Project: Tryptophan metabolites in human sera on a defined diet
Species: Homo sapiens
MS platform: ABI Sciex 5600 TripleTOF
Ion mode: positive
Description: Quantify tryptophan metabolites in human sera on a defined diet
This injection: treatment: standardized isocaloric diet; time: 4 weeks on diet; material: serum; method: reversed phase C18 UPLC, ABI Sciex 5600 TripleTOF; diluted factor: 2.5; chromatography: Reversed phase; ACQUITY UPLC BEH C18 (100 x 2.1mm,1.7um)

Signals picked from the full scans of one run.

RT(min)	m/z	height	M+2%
1.57	369.360	6.8e1	-
1.57	177.074	5.2e1	-
1.57	200.186	4.0e1	-
1.57	166.916	3.7e1	-
1.61	185.114	8.4e1	-
1.61	140.085	8.3e1	-
1.61	141.082	7.7e1	-
1.61	372.147	7.5e1	-
1.61	178.106	5.7e1	-
1.61	197.176	5.0e1	-
1.61	149.075	3.7e1	-
1.61	186.168	3.6e1	-
1.69	136.052	3.1e2	-
1.69	277.181	3.0e2	-
1.69	295.195	2.9e2	-
1.69	55.011	2.2e2	-
1.69	87.051	1.7e2	-
1.69	316.174	1.6e2	-
1.69	154.064	1.5e2	-
1.69	258.164	1.3e2	-
1.69	74.065	9.4e1	-
1.69	200.096	7.8e1	-
1.69	184.079	5.9e1	-
1.69	179.123	5.9e1	-
1.69	208.051	5.8e1	-
1.69	160.150	5.6e1	-
1.69	69.038	4.5e1	-
1.73	132.078	1.5e2	-
1.73	176.109	9.6e1	-
1.73	121.073	8.0e1	-
1.77	68.016	9.4e2	-
1.77	59.052	2.3e2	-
1.77	60.048	1.9e2	-
1.77	75.049	8.4e1	-
1.77	53.847	7.3e1	-
1.80	186.079	9.8e2	-
1.80	391.333	9.6e2	-
1.80	129.081	9.4e2	-
1.80	136.074	9.0e2	-
1.80	148.947	7.3e2	-
1.80	123.065	7.3e2	-
1.80	225.282	6.0e2	-
1.80	150.946	5.6e2	-
1.80	140.106	4.7e2	-
1.80	139.052	4.1e2	-
1.80	100.047	4.0e2	-
1.80	281.084	3.8e2	-
1.80	112.086	3.3e2	-
1.80	253.209	2.7e2	-
1.80	135.059	2.7e2	-
1.80	155.099	2.5e2	-
1.80	114.101	2.4e2	-
1.80	99.124	2.3e2	-
1.80	98.969	2.3e2	-
1.80	98.068	2.3e2	-
1.80	355.158	2.2e2	-
1.80	152.086	2.1e2	-
1.80	141.179	2.0e2	-
1.80	115.048	1.8e2	-
1.80	108.054	1.8e2	-
1.80	234.117	1.8e2	-
1.80	193.055	1.6e2	-
1.80	111.089	1.2e2	-
1.80	105.078	1.2e2	-
1.88	127.161	1.4e2	-
1.88	257.142	1.3e2	-
1.88	145.150	3.7e1	-
1.92	139.088	4.8e1	-
1.96	143.096	9.3e1	-
2.00	367.196	5.0e2	-
2.00	271.124	1.6e2	-
2.00	107.915	1.4e2	-
2.00	168.083	1.1e2	-
2.00	129.066	9.8e1	-
2.00	166.917	6.6e1	-
2.00	174.975	6.0e1	-
2.00	138.106	4.1e1	-
2.03	133.942	5.2e2	-
2.03	145.047	5.1e2	-
2.03	225.283	4.8e2	-
2.03	183.072	4.5e2	-
2.03	131.942	3.9e2	-
2.03	167.074	3.1e2	-
2.03	135.940	2.5e2	-
2.03	203.074	2.4e2	-
2.03	283.860	2.3e2	-
2.03	84.966	2.2e2	-
2.03	126.067	2.0e2	-
2.03	184.080	1.9e2	-
2.03	223.090	1.8e2	-
2.03	139.125	1.7e2	-
2.03	279.194	1.6e2	-
2.03	355.114	1.6e2	-
2.03	199.066	1.3e2	-
2.03	156.083	1.2e2	-
2.03	202.131	1.1e2	-
2.03	137.935	1.0e2	-
2.03	189.979	1.0e2	-
2.03	270.310	9.9e1	-
2.03	372.148	9.4e1	-
2.03	125.998	8.8e1	-
2.03	211.167	8.8e1	-
2.03	158.170	8.5e1	-
2.03	108.090	8.4e1	-
2.03	101.068	8.4e1	-
2.03	241.181	8.3e1	-
2.03	164.088	8.3e1	-
2.03	97.108	8.0e1	-
2.03	224.095	7.4e1	-
2.03	85.108	7.3e1	-
2.03	122.073	6.7e1	-
2.03	195.100	6.2e1	-
2.03	88.047	6.1e1	-
2.03	242.283	5.5e1	-
2.03	90.910	5.2e1	-
2.07	136.089	4.5e2	-
2.07	94.073	4.3e2	-
2.07	61.043	4.1e2	-
2.07	146.075	3.2e2	-
2.07	174.073	1.8e2	-
2.07	215.042	1.6e2	-
2.07	120.056	1.2e2	-
2.07	226.936	8.3e1	-
2.07	81.076	6.1e1	-
2.07	170.135	6.1e1	-
2.07	268.136	5.8e1	-
2.07	146.951	5.8e1	-
2.07	109.073	4.0e1	-
2.07	55.057	3.9e1	-
2.07	70.070	3.8e1	-
2.11	391.334	3.5e2	-
2.11	144.080	3.3e2	-
2.11	205.109	3.3e2	-
2.11	466.506	3.1e2	-
2.11	384.350	3.0e2	-
2.11	236.964	2.8e2	-
2.11	145.969	2.4e2	-
2.11	249.084	2.3e2	-
2.11	313.181	2.3e2	-
2.11	201.979	2.2e2	-
2.11	220.088	2.1e2	-
2.11	180.121	2.1e2	-
2.11	158.097	1.9e2	-
2.11	127.063	1.8e2	-
2.11	170.102	1.8e2	-
2.11	351.347	1.7e2	-
2.11	291.986	1.7e2	-
2.11	239.266	1.5e2	-
2.11	239.117	1.4e2	-
2.11	159.131	1.3e2	-
2.11	230.130	1.2e2	-
2.11	171.016	1.0e2	-
2.11	128.044	9.3e1	-
2.11	111.019	9.1e1	-
2.11	121.077	8.3e1	-
2.11	255.260	7.7e1	-
2.11	150.092	7.6e1	-
2.11	167.161	7.6e1	-
2.11	395.382	7.6e1	-
2.11	112.051	6.9e1	-
2.11	117.067	6.7e1	-
2.11	123.092	6.1e1	-
2.15	143.973	4.5e2	-
2.15	208.967	4.3e2	-
2.15	127.052	3.8e2	-
2.15	128.963	2.7e2	-
2.15	110.070	2.1e2	-
2.15	53.016	1.6e2	-
2.15	369.363	1.3e2	-
2.15	185.002	1.0e2	-
2.15	109.038	7.4e1	-
2.15	161.028	7.3e1	-
2.15	154.101	7.0e1	-
2.15	69.998	5.4e1	-
2.19	353.362	9.7e2	-
2.19	123.067	6.3e2	-
2.19	371.148	6.2e2	-
2.19	146.042	6.0e2	-
2.19	114.981	5.4e2	-
2.19	141.972	5.1e2	-
2.19	155.018	4.7e2	-
2.19	149.107	4.7e2	-
2.19	141.003	4.5e2	-
2.19	173.097	4.5e2	-
2.19	203.995	4.4e2	-
2.19	100.965	4.3e2	-
2.19	253.984	4.1e2	-
2.19	98.992	4.1e2	-
2.19	217.129	4.1e2	-
2.19	297.293	3.9e2	-
2.19	153.003	3.7e2	-
2.19	203.076	3.5e2	-
2.19	220.206	3.4e2	-
2.19	187.082	3.4e2	-
2.19	80.055	3.3e2	-
2.19	175.995	3.3e2	-
2.19	358.244	3.1e2	-
2.19	149.038	3.0e2	-
2.19	271.296	2.8e2	-
2.19	279.126	2.7e2	-
